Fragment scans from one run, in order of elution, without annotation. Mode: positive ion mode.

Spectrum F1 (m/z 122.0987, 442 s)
(122.0980, 100) / (103.9573, 18) / (106.0667, 16) / (107.0728, 11)

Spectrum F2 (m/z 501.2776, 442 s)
(416.8552, 100) / (456.2105, 81) / (389.9190, 79) / (472.8596, 79) / (418.8067, 78) /
(400.2369, 75) / (456.7587, 75) / (458.2775, 75) / (415.1757, 74) / (364.9456, 72) /
(400.2886, 72) / (95.0087, 71) / (398.8494, 71) / (329.8905, 68) / (368.8849, 68) /
(499.2499, 68) / (397.1807, 65) / (443.7478, 65)

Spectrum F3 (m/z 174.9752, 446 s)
(174.9733, 100) / (115.9704, 49) / (143.9977, 47) / (126.0054, 46) / (173.1135, 44) /
(101.9512, 43) / (140.9565, 43) / (138.9354, 42) / (160.9897, 42) / (160.0971, 41) /
(156.9617, 39) / (158.0019, 39) / (117.9795, 36) / (133.9799, 35) / (138.9531, 34) /
(172.9591, 32) / (121.9507, 27) / (107.0090, 8)

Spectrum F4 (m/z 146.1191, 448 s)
(146.1157, 100) / (124.9788, 76) / (121.9644, 68) / (133.9684, 61) / (131.9603, 54) /
(131.9753, 46) / (105.9540, 43) / (123.9735, 43) / (104.9573, 37) / (103.9564, 34) /
(134.9439, 33) / (128.9494, 14)

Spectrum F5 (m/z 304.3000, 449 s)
(304.2983, 100) / (263.9054, 80) / (246.8556, 64) / (280.9509, 62) / (258.8763, 60) /
(263.0983, 59) / (284.9421, 53) / (158.9722, 52) / (243.0579, 52) / (248.9506, 48) /
(281.0342, 48) / (282.9012, 48) / (207.1007, 46) / (296.9408, 45) / (213.2392, 44) /
(249.8960, 43) / (260.9252, 43) / (270.3286, 43)

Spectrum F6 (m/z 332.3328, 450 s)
(332.3284, 100) / (280.9009, 52) / (273.8653, 47) / (299.8951, 44) / (283.9090, 41) /
(243.8679, 40) / (269.1135, 39) / (288.8973, 38) / (321.1242, 38) / (297.9115, 36) /
(313.3626, 35) / (327.8993, 34) / (125.1541, 34) / (311.9138, 34) / (277.0739, 31) /
(326.9240, 30) / (313.8628, 30) / (306.8760, 27)

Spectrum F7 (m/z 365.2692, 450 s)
(365.2717, 100) / (316.9076, 44) / (352.3766, 42) / (351.4364, 40) / (325.8821, 36) /
(303.8836, 36) / (300.8798, 34) / (266.8897, 33) / (306.9807, 33) / (236.8837, 31) /
(288.8501, 31) / (316.8793, 31) / (186.9263, 30) / (356.3490, 29) / (359.3816, 29) /
(363.2871, 28) / (196.0076, 28) / (230.9309, 28)

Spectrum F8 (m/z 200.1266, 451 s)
(138.9646, 100) / (156.9612, 95) / (197.9976, 83) / (174.9771, 57) / (184.9631, 45) /
(158.9734, 42) / (158.0010, 41) / (122.9519, 40) / (106.9946, 40) / (156.2033, 40) /
(101.9505, 35) / (157.1992, 35) / (162.9439, 35) / (174.9551, 35) / (176.9474, 35) /
(176.1150, 35) / (183.9146, 35) / (176.9712, 34)

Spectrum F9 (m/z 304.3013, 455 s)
(212.9128, 100) / (268.9178, 100) / (258.9980, 98) / (241.9399, 94) / (286.2397, 90) /
(245.9014, 88) / (281.9019, 85) / (212.2327, 83) / (292.9275, 81) / (264.9049, 79) /
(289.1950, 79) / (244.9469, 77) / (202.0344, 69) / (231.0790, 63) / (218.8845, 50) /
(263.9039, 50) / (268.9472, 48) / (236.9051, 35)

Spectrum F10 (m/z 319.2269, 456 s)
(280.9044, 100) / (319.2247, 98) / (191.9963, 60) / (303.2356, 58) / (284.8382, 57) /
(248.9413, 53) / (305.9133, 48) / (277.2097, 47) / (296.9030, 45) / (307.8944, 45) /
(134.9438, 44) / (212.8938, 44) / (252.9076, 44) / (186.9399, 42) / (237.8858, 42) /
(159.0676, 41) / (231.8900, 41) / (183.9416, 40)

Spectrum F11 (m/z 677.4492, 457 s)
(677.4433, 100) / (489.2838, 49) / (634.4040, 45) / (564.2270, 44) / (513.2526, 39) /
(552.2581, 36) / (252.1905, 33) / (311.2892, 33) / (640.7570, 33) / (658.7748, 33) /
(645.3315, 29) / (612.7404, 28) / (486.9900, 27) / (576.7253, 25) / (624.4990, 24) /
(545.1486, 23) / (550.7728, 23) / (456.8569, 23)

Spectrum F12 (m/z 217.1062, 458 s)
(217.1056, 100) / (200.9462, 61) / (201.9413, 59) / (166.9367, 36) / (165.1169, 36) /
(192.9401, 34) / (135.1175, 33) / (200.9300, 33) / (207.1983, 33) / (184.9412, 32) /
(127.0751, 32) / (175.9436, 31) / (212.1440, 31) / (146.9919, 27) / (158.9348, 27) /
(196.0133, 25) / (132.9071, 22) / (173.1321, 21)

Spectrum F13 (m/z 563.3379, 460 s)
(563.3351, 100) / (245.1558, 18) / (418.8356, 18) / (400.3448, 17) / (362.9312, 16) /
(506.4534, 16) / (391.3582, 16) / (361.8408, 15) / (517.2120, 15) / (291.1060, 15) /
(480.7905, 15) / (457.8140, 15) / (415.1422, 14) / (141.8555, 14) / (464.8842, 14) /
(561.6976, 14) / (288.9281, 14) / (371.3954, 14)

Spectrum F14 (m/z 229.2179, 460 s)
(200.9505, 100) / (164.9278, 55) / (227.1355, 55) / (229.2164, 54) / (165.0147, 53) /
(148.9395, 52) / (176.0413, 52) / (192.9457, 51) / (183.0904, 50) / (185.0927, 50) /
(189.0754, 44) / (128.9609, 41) / (191.9111, 40) / (214.1205, 40) / (161.9529, 39) /
(217.0788, 34) / (167.9660, 28) / (213.9197, 24)

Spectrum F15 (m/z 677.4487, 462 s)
(677.4579, 100) / (269.1101, 52) / (612.7394, 41) / (613.2663, 39) / (559.7751, 35) /
(523.7861, 34) / (509.5232, 33) / (603.7776, 33) / (474.7989, 31) / (527.7354, 31) /
(592.7540, 31) / (520.8224, 28) / (553.7726, 27) / (600.7610, 27) / (343.2333, 26) /
(533.0167, 25) / (624.2842, 23) / (617.7072, 20)

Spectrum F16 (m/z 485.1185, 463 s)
(485.1125, 100) / (464.8737, 53) / (381.1943, 36) / (332.8680, 31) / (388.8748, 29) /
(410.8448, 26) / (311.9091, 26) / (334.8687, 25) / (432.0979, 25) / (404.9576, 24) /
(387.8557, 24) / (241.0464, 23) / (333.8650, 23) / (427.1344, 23) / (328.8831, 22) /
(366.2078, 22) / (193.9412, 21) / (368.8895, 21)

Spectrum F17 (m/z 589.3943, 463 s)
(589.3919, 100) / (546.1697, 35) / (568.8558, 31) / (432.1516, 30) / (549.7127, 27) /
(217.0403, 26) / (538.7719, 26) / (549.2278, 25) / (540.2271, 24) / (533.2141, 21) /
(501.7591, 20) / (524.8425, 20) / (585.2383, 20) / (507.8050, 19) / (502.8557, 19) /
(536.7794, 19) / (567.2584, 18) / (514.3111, 17)

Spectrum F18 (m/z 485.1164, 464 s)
(485.1165, 100) / (464.8773, 50) / (262.9277, 42) / (460.2088, 42) / (282.9016, 38) /
(265.1869, 37) / (444.9893, 37) / (284.9325, 36) / (400.8424, 36) / (410.8459, 34) /
(424.8529, 34) / (483.2927, 34) / (452.8781, 33) / (442.1937, 32) / (455.8203, 32) /
(401.7748, 31) / (438.5183, 31) / (439.3141, 31)

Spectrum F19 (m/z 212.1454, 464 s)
(166.9503, 100) / (176.9529, 72) / (163.9587, 68) / (154.9730, 64) / (173.9286, 62) /
(192.1839, 59) / (144.9805, 58) / (175.9558, 58) / (200.9533, 57) / (161.9504, 54) /
(165.9665, 54) / (191.9386, 54) / (203.1330, 54) / (196.8999, 53) / (166.1305, 52) /
(179.9712, 51) / (184.9603, 50) / (148.9468, 47)

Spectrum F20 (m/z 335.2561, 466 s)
(294.9155, 100) / (276.9054, 86) / (335.2542, 77) / (312.9302, 58) / (287.9080, 53) /
(157.0722, 50) / (322.3268, 48) / (295.0830, 44) / (315.2989, 44) / (258.8956, 42) /
(281.0979, 41) / (331.2215, 41) / (333.3242, 41) / (319.3947, 41) / (333.2008, 41) /
(280.8912, 40) / (287.1491, 39) / (318.9399, 39)

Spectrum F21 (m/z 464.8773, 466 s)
(365.1473, 100) / (425.8208, 57) / (315.1590, 55) / (369.3437, 55) / (318.8724, 53) /
(399.8673, 53) / (331.9060, 52) / (364.8357, 49) / (402.1614, 48) / (434.0522, 48) /
(457.1843, 48) / (148.1056, 46) / (312.8421, 45) / (367.8698, 45) / (283.3198, 43) /
(395.6982, 43) / (398.3455, 43) / (346.8507, 42)

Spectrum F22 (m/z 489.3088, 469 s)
(428.8485, 100) / (487.3657, 69) / (447.8421, 50) / (397.0045, 46) / (458.8396, 40) /
(442.8306, 39) / (231.9414, 38) / (464.8836, 37) / (288.9210, 37) / (324.9635, 37) /
(444.9845, 37) / (350.9741, 36) / (482.8767, 36) / (423.1567, 35) / (334.8690, 34) /
(350.8772, 34) / (447.9220, 34) / (433.3683, 33)

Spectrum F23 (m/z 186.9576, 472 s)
(174.9925, 100) / (126.9675, 60) / (184.9628, 52) / (145.0595, 51) / (143.9981, 50) /
(146.9388, 47) / (180.0165, 46) / (185.1068, 46) / (124.9718, 40) / (147.9290, 40) /
(162.0085, 40) / (125.9858, 39) / (174.0020, 37) / (128.9609, 34) / (140.9567, 34) /
(171.0734, 33) / (134.9464, 30) / (168.2006, 30)

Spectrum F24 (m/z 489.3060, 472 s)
(428.8526, 100) / (464.8693, 51) / (437.1794, 50) / (319.9210, 45) / (210.0047, 45) /
(426.4818, 44) / (319.7040, 39) / (443.3460, 39) / (399.2709, 37) / (430.8548, 36) /
(446.8618, 36) / (350.8813, 35) / (377.3139, 35) / (384.2415, 34) / (482.8727, 34) /
(450.8022, 32) / (416.8881, 31) / (469.1004, 30)

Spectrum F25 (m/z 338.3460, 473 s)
(311.1827, 100) / (294.0959, 43) / (269.9197, 41) / (318.9286, 41) / (270.9140, 40) /
(317.9477, 40) / (320.8780, 40) / (335.9578, 40) / (283.8484, 37) / (314.2170, 37) /
(324.0782, 37) / (171.1875, 35) / (295.9201, 35) / (249.1135, 34) / (271.8806, 34) /
(293.1703, 34) / (315.8883, 33) / (294.9287, 33)

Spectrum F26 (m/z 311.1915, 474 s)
(311.1875, 100) / (293.1742, 87) / (309.1373, 35) / (251.0854, 26) / (274.8926, 22) /
(291.3189, 22) / (135.0847, 22) / (261.9312, 22) / (224.8803, 21) / (263.9211, 20) /
(220.8954, 20) / (271.9853, 19) / (281.1237, 19) / (302.6879, 19) / (308.8576, 18) /
(288.6906, 18) / (297.9006, 18) / (177.8662, 17)

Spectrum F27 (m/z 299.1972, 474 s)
(255.0785, 100) / (231.9319, 98) / (259.1343, 98) / (98.0883, 94) / (213.8841, 94) /
(219.2225, 88) / (222.9012, 88) / (258.9046, 88) / (194.9504, 86) / (95.0841, 84) /
(158.9242, 82) / (285.1330, 82) / (257.2534, 80) / (238.2166, 78) / (273.9207, 78) /
(225.8835, 76) / (276.1207, 76) / (216.9169, 73)

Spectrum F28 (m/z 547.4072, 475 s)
(311.1897, 100) / (293.1798, 57) / (329.2000, 43) / (547.4049, 24) / (312.1924, 22) /
(294.1811, 16) / (330.2047, 6) / (545.3784, 4) / (311.1046, 3)

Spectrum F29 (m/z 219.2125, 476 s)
(219.2098, 100) / (149.1360, 81) / (136.1249, 50) / (154.8069, 50) / (191.0604, 47) /
(134.9389, 45) / (216.0804, 44) / (217.1165, 42) / (135.1150, 41) / (217.0935, 41) /
(203.0307, 40) / (109.1013, 39) / (162.1274, 39) / (165.0247, 37) / (184.1197, 37) /
(140.9141, 34) / (100.0802, 27) / (198.9787, 27)

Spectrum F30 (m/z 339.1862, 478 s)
(311.1906, 100) / (329.2007, 55) / (293.1804, 45) / (330.1880, 21) / (312.1931, 17) /
(118.0141, 14) / (296.9247, 14) / (223.0621, 13) / (311.2363, 13) / (167.0314, 13) /
(326.9926, 13) / (226.1951, 12) / (295.1649, 12) / (312.2301, 12) / (182.0985, 11) /
(163.8312, 11) / (262.1573, 11) / (163.1476, 11)

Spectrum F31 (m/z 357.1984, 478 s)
(311.1895, 100) / (293.1741, 79) / (333.2151, 58) / (220.9403, 44) / (300.2072, 44) /
(329.8905, 42) / (222.8988, 38) / (338.8883, 38) / (214.9214, 37) / (293.8985, 37) /
(250.1383, 34) / (277.8592, 34) / (332.3371, 34) / (244.8691, 34) / (329.2091, 34) /
(149.0292, 33) / (205.0508, 33) / (212.9229, 33)

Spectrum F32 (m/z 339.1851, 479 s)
(293.1806, 100) / (311.1900, 95) / (329.2039, 62) / (306.8936, 36) / (312.1871, 33) /
(243.0952, 32) / (319.2244, 32) / (183.0660, 31) / (331.2213, 29) / (193.0533, 28) /
(225.1523, 28) / (320.8784, 28) / (119.0166, 27) / (223.0978, 27) / (278.9112, 26) /
(134.1573, 25) / (259.1165, 25) / (312.2125, 25)

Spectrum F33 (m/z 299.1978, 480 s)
(299.1944, 100) / (278.9015, 39) / (197.8919, 38) / (286.2804, 37) / (274.1192, 35) /
(133.0218, 34) / (214.8837, 34) / (261.1409, 33) / (258.9247, 33) / (276.1349, 33) /
(232.9323, 32) / (194.9455, 31) / (250.9384, 31) / (290.8991, 30) / (240.2416, 29) /
(238.1223, 28) / (255.9409, 28) / (257.2567, 27)

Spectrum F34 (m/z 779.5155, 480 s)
(779.5089, 100) / (357.1496, 48) / (616.7546, 39) / (698.7059, 35) / (739.4221, 35) /
(220.9346, 33) / (572.7012, 31) / (216.8357, 30) / (443.2206, 28) / (618.7320, 26) /
(638.7549, 25) / (124.9919, 25) / (625.3394, 25) / (733.2210, 25) / (636.0483, 23) /
(758.6588, 18) / (361.0392, 17) / (524.4745, 15)

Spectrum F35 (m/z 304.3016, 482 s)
(304.2982, 100) / (204.9143, 66) / (245.8908, 64) / (266.1173, 56) / (264.8987, 53) /
(254.9079, 50) / (163.9994, 49) / (215.8995, 49) / (282.9050, 47) / (230.9221, 41) /
(263.9020, 39) / (278.7986, 39) / (185.9326, 38) / (256.9187, 37) / (238.8810, 34) /
(234.9106, 29) / (288.1309, 26) / (295.9037, 25)

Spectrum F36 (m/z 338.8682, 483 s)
(328.0732, 100) / (304.1272, 76) / (309.9122, 71) / (326.0948, 66) / (275.8742, 64) /
(236.9088, 62) / (315.9284, 59) / (224.9142, 53) / (337.1011, 53) / (321.3283, 47) /
(311.1875, 46) / (242.9284, 45) / (306.9014, 45) / (258.8931, 43) / (300.2031, 40) /
(336.9478, 39) / (290.8961, 38) / (295.1177, 36)

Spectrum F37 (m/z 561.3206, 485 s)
(561.3193, 100) / (559.3849, 51) / (247.9007, 33) / (516.7731, 28) / (554.7661, 27) /
(318.9754, 26) / (459.5433, 25) / (520.7687, 25) / (225.8723, 24) / (497.1461, 24) /
(271.0940, 24) / (545.5898, 24) / (482.2830, 23) / (534.8098, 23) / (167.0726, 21) /
(413.7467, 21) / (508.4918, 21) / (483.0914, 21)

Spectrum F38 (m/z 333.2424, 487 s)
(333.2434, 100) / (281.8927, 48) / (245.1126, 48) / (295.1895, 44) / (267.9182, 44) /
(313.0398, 44) / (308.9186, 42) / (296.9211, 41) / (231.8664, 38) / (253.2913, 38) /
(276.2311, 38) / (311.2055, 37) / (200.8522, 36) / (231.9118, 36) / (232.9367, 36) /
(250.8724, 36) / (276.9158, 36) / (250.1044, 34)

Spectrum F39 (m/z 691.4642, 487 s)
(691.4611, 100) / (648.6108, 45) / (511.0659, 35) / (633.0582, 28) / (538.7415, 26) /
(578.7916, 26) / (653.1777, 26) / (305.1234, 26) / (644.7517, 26) / (599.7641, 25) /
(554.8375, 23) / (641.7352, 23) / (522.7869, 20) / (595.1215, 20) / (654.1794, 17) /
(593.0853, 17) / (498.7492, 16) / (687.5328, 15)

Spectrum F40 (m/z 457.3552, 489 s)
(351.8737, 100) / (340.8656, 95) / (360.3825, 91) / (399.3711, 86) / (413.1693, 86) /
(410.3361, 79) / (430.3524, 75) / (225.0813, 72) / (409.8648, 72) / (410.1790, 72) /
(376.8357, 70) / (359.2393, 67) / (355.1308, 65) / (390.8947, 65) / (295.2066, 63) /
(415.2418, 58) / (422.8185, 58) / (369.2298, 54)

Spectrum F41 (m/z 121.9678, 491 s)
(107.0718, 100) / (98.8921, 43) / (103.9595, 39) / (107.0874, 33) / (108.9229, 14)

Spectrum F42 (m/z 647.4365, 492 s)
(647.4413, 100) / (521.8328, 18) / (591.7643, 17) / (517.7789, 16) / (572.2076, 15) /
(566.7778, 15) / (593.8466, 15) / (450.8119, 15) / (602.7543, 14) / (548.7550, 14) /
(420.1810, 14) / (629.8152, 14) / (589.7436, 12) / (582.7609, 11) / (581.7242, 11) /
(445.7754, 11) / (567.4598, 11) / (604.7433, 11)

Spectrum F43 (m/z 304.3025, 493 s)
(231.8908, 100) / (267.1344, 93) / (266.9427, 90) / (237.8897, 87) / (245.8901, 83) /
(263.9065, 82) / (128.0233, 80) / (208.9144, 77) / (293.1907, 77) / (222.1549, 75) /
(241.0104, 75) / (290.9032, 73) / (219.8958, 70) / (295.1898, 65) / (281.9230, 63) /
(270.9251, 62) / (220.8731, 58) / (226.9443, 58)

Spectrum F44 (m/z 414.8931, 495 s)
(413.3237, 100) / (375.8784, 66) / (362.0188, 65) / (391.3506, 59) / (318.8549, 55) /
(341.8610, 55) / (313.8775, 51) / (389.8765, 49) / (135.1152, 47) / (371.0278, 46) /
(395.1685, 46) / (297.2499, 40) / (158.9976, 39) / (389.2523, 39) / (413.2801, 39) /
(350.8741, 38) / (354.8793, 36) / (372.2048, 36)

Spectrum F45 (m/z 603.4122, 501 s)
(603.4102, 100) / (418.7170, 26) / (296.8791, 22) / (480.2971, 21) / (450.8565, 21) /
(468.1957, 21) / (500.8642, 21) / (531.2825, 21) / (343.6868, 20) / (532.7230, 19) /
(380.9965, 18) / (579.1009, 18) / (392.0820, 16) / (247.0806, 15) / (543.1019, 15) /
(500.7797, 15) / (533.2281, 15) / (518.8137, 14)

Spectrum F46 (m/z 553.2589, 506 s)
(553.2595, 100) / (370.8865, 44) / (479.4926, 40) / (341.1594, 36) / (462.3069, 32) /
(488.8120, 32) / (378.8770, 31) / (394.9397, 29) / (478.8620, 28) / (172.1054, 27) /
(504.1472, 27) / (532.4677, 27) / (513.9297, 26) / (486.7733, 25) / (531.8574, 25) /
(257.1870, 24) / (370.6567, 24) / (530.1662, 24)

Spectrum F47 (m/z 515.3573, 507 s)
(515.3569, 100) / (400.2898, 27) / (452.8365, 26) / (383.8175, 26) / (455.8338, 26) /
(348.9771, 24) / (477.2653, 23) / (364.0580, 23) / (489.1439, 22) / (410.8358, 21) /
(273.2345, 20) / (186.0034, 19) / (498.8070, 19) / (294.9162, 19) / (236.8996, 17) /
(326.8208, 17) / (405.8081, 17) / (445.8506, 17)

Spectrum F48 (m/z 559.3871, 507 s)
(559.3798, 100) / (467.1305, 28) / (332.8966, 24) / (405.0031, 20) / (472.0395, 19) /
(447.1366, 18) / (539.7160, 18) / (308.9291, 18) / (389.3941, 16) / (447.2123, 16) /
(557.3609, 15) / (235.8752, 14) / (510.7917, 14) / (486.1660, 14) / (516.8058, 14) /
(278.8986, 14) / (313.2052, 13) / (491.7383, 13)

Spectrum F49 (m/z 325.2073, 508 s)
(325.2059, 100) / (307.1971, 36) / (285.2761, 25) / (288.0496, 23) / (282.0089, 21) /
(171.1305, 20) / (307.3747, 20) / (281.0645, 19) / (300.9231, 19) / (307.2361, 19) /
(264.9665, 18) / (131.9892, 18) / (300.8989, 18) / (127.9284, 17) / (128.9518, 17) /
(232.0658, 17) / (298.3479, 16) / (185.0493, 16)

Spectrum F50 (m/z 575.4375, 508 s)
(325.2055, 100) / (307.1952, 57) / (343.2184, 54) / (575.4346, 47) / (326.2121, 28) /
(344.2128, 26) / (317.9779, 16) / (345.2004, 15) / (295.1068, 15) / (325.2542, 15) /
(308.8340, 14) / (460.8359, 14) / (531.1610, 13) / (211.9344, 13) / (347.1506, 13) /
(573.2630, 13) / (276.1280, 12) / (321.0995, 12)

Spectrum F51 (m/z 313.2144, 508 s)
(313.2150, 100) / (133.9846, 62) / (253.9084, 50) / (149.0656, 47) / (259.1998, 46) /
(172.1415, 43) / (245.8038, 42) / (311.1452, 41) / (267.1888, 40) / (189.9871, 39) /
(253.1610, 38) / (217.0728, 37) / (241.1146, 37) / (268.0315, 37) / (251.2343, 35) /
(261.9126, 33) / (270.9112, 33) / (291.0515, 33)

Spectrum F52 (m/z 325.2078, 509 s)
(325.2045, 100) / (307.1958, 60) / (313.2040, 17) / (290.0653, 17) / (304.1642, 17) /
(310.1106, 17) / (247.8908, 16) / (223.8795, 15) / (302.1349, 15) / (312.2368, 15) /
(316.1946, 15) / (112.9911, 14) / (199.0627, 14) / (308.1960, 14) / (128.9855, 14) /
(206.2341, 14) / (227.1890, 14) / (286.2562, 14)

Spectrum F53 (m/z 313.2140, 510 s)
(313.2107, 100) / (163.1469, 26) / (262.0764, 16) / (214.9473, 15) / (259.8979, 15) /
(297.9010, 15) / (195.0117, 14) / (245.7785, 14) / (213.0242, 13) / (133.0605, 13) /
(152.0819, 13) / (185.1113, 13) / (209.1895, 13) / (311.2149, 13) / (133.1018, 12) /
(134.9462, 12) / (293.1757, 12) / (311.1131, 11)

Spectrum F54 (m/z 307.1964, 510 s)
(307.1954, 100) / (149.1310, 42) / (177.0424, 38) / (250.1632, 35) / (252.0447, 35) /
(241.1081, 34) / (179.0381, 33) / (280.6941, 33) / (227.0871, 31) / (229.9494, 31) /
(224.0998, 31) / (282.1588, 31) / (305.1573, 31) / (185.0436, 30) / (113.1327, 29) /
(202.8719, 29) / (181.1548, 29) / (251.2360, 29)

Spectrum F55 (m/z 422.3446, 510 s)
(325.2028, 100) / (307.1926, 49) / (326.2083, 46) / (279.8915, 33) / (257.1286, 33) /
(308.1942, 32) / (270.0668, 29) / (414.1304, 29) / (252.2374, 27) / (288.9174, 27) /
(240.0870, 26) / (367.1408, 26) / (389.1924, 25) / (328.2377, 25) / (371.1456, 24) /
(251.2339, 24) / (379.4178, 24) / (228.0292, 23)

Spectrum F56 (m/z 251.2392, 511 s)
(251.2360, 100) / (233.2220, 70) / (227.1004, 52) / (223.9392, 49) / (221.1383, 47) /
(245.0993, 47) / (249.1621, 43) / (217.0961, 40) / (231.0940, 40) / (229.9073, 36) /
(111.1182, 35) / (137.1292, 35) / (206.1067, 34) / (153.1681, 34) / (132.1010, 32) /
(232.9360, 32) / (118.9363, 32) / (178.1770, 32)

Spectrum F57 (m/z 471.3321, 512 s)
(471.3313, 100) / (407.3389, 28) / (158.9672, 25) / (334.9127, 25) / (375.8237, 25) /
(368.8887, 25) / (453.2374, 24) / (360.3399, 23) / (375.8507, 23) / (385.8413, 21) /
(385.0526, 21) / (410.1657, 21) / (432.2305, 20) / (469.3241, 20) / (265.1606, 19) /
(313.2008, 18) / (359.1365, 18) / (405.1701, 18)

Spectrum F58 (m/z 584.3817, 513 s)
(584.3734, 100) / (361.3676, 68) / (518.7640, 58) / (370.8816, 57) / (541.2219, 57) /
(137.1013, 56) / (450.3205, 54) / (552.7578, 54) / (524.7928, 53) / (160.1203, 52) /
(283.0953, 47) / (307.1828, 44) / (477.0858, 44) / (405.0900, 42) / (494.5724, 42) /
(540.7130, 42) / (511.9462, 41) / (564.7651, 37)

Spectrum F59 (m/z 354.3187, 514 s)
(303.8904, 100) / (310.3179, 95) / (258.9662, 91) / (315.1930, 86) / (332.9214, 86) /
(310.0902, 84) / (319.8001, 84) / (331.3049, 82) / (332.3083, 82) / (320.8609, 79) /
(329.8908, 77) / (331.9930, 72) / (354.3169, 72) / (348.8724, 70) / (253.9307, 68) /
(318.9364, 68) / (325.2077, 68) / (332.8923, 68)

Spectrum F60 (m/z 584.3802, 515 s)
(450.3168, 100) / (584.3788, 81) / (472.8299, 78) / (566.1847, 78) / (506.9996, 73) /
(117.1042, 67) / (424.8242, 59) / (522.8179, 59) / (398.8737, 57) / (434.8193, 57) /
(581.3679, 57) / (277.0941, 56) / (427.8632, 54) / (502.7898, 54) / (438.8349, 52) /
(141.0229, 51) / (502.2592, 51) / (538.4037, 49)

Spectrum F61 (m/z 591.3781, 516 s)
(589.4130, 100) / (589.3765, 58) / (404.8664, 44) / (245.1807, 42) / (297.2806, 40) /
(505.7822, 38) / (450.8319, 35) / (533.2197, 35) / (447.8511, 34) / (562.3672, 33) /
(341.3352, 30) / (570.3428, 30) / (435.2009, 29) / (493.2205, 29) / (491.8213, 28) /
(589.4861, 25) / (502.8120, 24) / (521.4908, 24)

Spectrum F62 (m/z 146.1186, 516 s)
(103.9571, 100) / (146.1191, 89) / (133.9594, 68) / (97.9646, 51) / (109.0474, 37) /
(121.9762, 35) / (131.9641, 35) / (144.0122, 33) / (100.1221, 31) / (123.9632, 29) /
(116.9407, 28) / (143.9597, 28) / (105.9522, 27) / (121.9695, 27) / (132.0098, 9)

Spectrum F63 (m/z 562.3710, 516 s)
(559.3804, 100) / (524.4734, 73) / (523.7768, 55) / (498.7785, 53) / (378.8176, 51) /
(427.3358, 50) / (288.9223, 49) / (498.8229, 44) / (560.3790, 44) / (420.7868, 43) /
(506.7523, 43) / (497.3004, 42) / (429.3487, 41) / (434.8557, 41) / (450.8816, 41) /
(480.3012, 41) / (492.8794, 40) / (535.7614, 39)

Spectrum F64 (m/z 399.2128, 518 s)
(399.2086, 100) / (317.1479, 37) / (325.2034, 33) / (397.1665, 32) / (267.9561, 31) /
(360.3714, 30) / (319.3762, 29) / (215.1077, 27) / (378.8677, 26) / (335.8848, 25) /
(312.1945, 24) / (367.1750, 23) / (337.8707, 22) / (397.3251, 22) / (325.0205, 21) /
(344.0589, 20) / (167.1108, 19) / (319.8812, 19)

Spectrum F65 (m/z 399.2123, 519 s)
(399.2109, 100) / (330.8893, 33) / (338.1236, 33) / (234.9317, 32) / (308.8969, 29) /
(383.2478, 29) / (391.8539, 29) / (255.8707, 29) / (301.9003, 29) / (341.8790, 29) /
(365.6528, 29) / (354.8190, 28) / (360.0532, 27) / (387.7626, 27) / (370.0587, 26) /
(397.2901, 26) / (350.8665, 25) / (271.9269, 25)

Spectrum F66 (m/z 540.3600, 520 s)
(410.0410, 100) / (461.9766, 97) / (366.9813, 95) / (445.1107, 95) / (502.0894, 95) /
(446.9421, 93) / (350.8812, 91) / (399.3582, 91) / (537.4207, 91) / (323.1342, 84) /
(530.8796, 79) / (204.9454, 72) / (521.8265, 72) / (538.2460, 68) / (387.1436, 65) /
(460.8017, 65) / (245.0746, 58) / (538.3433, 56)

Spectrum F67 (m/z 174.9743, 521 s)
(156.9643, 100) / (97.9588, 48) / (153.9892, 41) / (171.0371, 38) / (120.0715, 34) /
(120.9602, 34) / (115.0856, 28) / (160.1190, 28) / (138.9534, 28) / (114.9448, 23) /
(148.0283, 21) / (134.0999, 10) / (162.9442, 5)

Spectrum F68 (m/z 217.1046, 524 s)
(191.9471, 100) / (194.1301, 47) / (200.9507, 47) / (217.1035, 46) / (201.9444, 45) /
(213.9286, 43) / (179.9500, 42) / (156.9652, 41) / (183.1229, 41) / (184.9658, 41) /
(193.9473, 40) / (215.0764, 40) / (194.9041, 36) / (203.9561, 36) / (146.9125, 35) /
(200.9212, 31) / (150.9171, 30) / (115.0365, 20)

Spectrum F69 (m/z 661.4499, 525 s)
(661.4590, 100) / (489.8078, 38) / (529.7901, 36) / (307.8495, 36) / (596.8008, 35) /
(209.1124, 34) / (373.2109, 33) / (245.0967, 31) / (389.8529, 30) / (571.7879, 29) /
(616.5178, 29) / (565.7969, 28) / (600.7332, 27) / (370.9703, 26) / (378.8301, 26) /
(571.7546, 26) / (416.2998, 26) / (634.8553, 26)

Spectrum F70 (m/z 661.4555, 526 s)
(661.4532, 100) / (494.7807, 28) / (612.8534, 23) / (584.2532, 23) / (476.8689, 21) /
(319.2631, 21) / (365.1320, 21) / (534.7177, 20) / (329.0928, 19) / (555.4830, 19) /
(566.0944, 16) / (610.4185, 16) / (622.9489, 16) / (445.8454, 15) / (616.8679, 15) /
(422.8871, 14) / (657.3715, 13) / (560.7455, 12)

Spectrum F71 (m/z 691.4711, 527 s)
(691.4626, 100) / (515.8330, 26) / (622.9142, 26) / (234.2129, 25) / (500.2506, 24) /
(433.6958, 22) / (603.4069, 21) / (391.1889, 21) / (463.3200, 21) / (313.2080, 20) /
(557.0638, 20) / (596.7612, 20) / (556.7541, 19) / (391.7791, 19) / (302.2218, 18) /
(556.5851, 18) / (599.1346, 15) / (646.7568, 14)

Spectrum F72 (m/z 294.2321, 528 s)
(214.9217, 100) / (257.2510, 50) / (294.2359, 45) / (278.9079, 38) / (203.9132, 37) /
(263.1017, 36) / (262.9921, 34) / (226.9706, 32) / (229.0759, 32) / (281.0779, 31) /
(270.8654, 29) / (275.2068, 28) / (266.1236, 27) / (232.9240, 24) / (282.0691, 23) /
(230.9400, 23) / (261.0957, 20) / (292.1588, 14)

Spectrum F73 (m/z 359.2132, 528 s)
(313.2022, 100) / (288.9259, 65) / (314.2050, 60) / (333.2443, 52) / (234.9165, 51) /
(303.2357, 51) / (314.0498, 47) / (322.2169, 46) / (313.7221, 45) / (315.2317, 45) /
(285.8731, 42) / (317.1911, 42) / (216.9146, 41) / (331.2184, 41) / (357.1569, 41) /
(295.2045, 40) / (337.0237, 39) / (331.7175, 37)

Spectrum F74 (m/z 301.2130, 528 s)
(301.2100, 100) / (258.2575, 65) / (128.9744, 42) / (238.9238, 36) / (270.9341, 34) /
(262.9194, 30) / (152.1042, 30) / (256.2336, 30) / (194.9153, 29) / (230.9280, 28) /
(223.1573, 28) / (258.1058, 26) / (261.9287, 26) / (220.8783, 26) / (292.1962, 24) /
(212.2386, 23) / (214.1029, 23) / (179.1742, 22)

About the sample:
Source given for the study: Montastraea annularis
Mass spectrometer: maXis
Method: maXis
Title: M annularis microbial community isolates
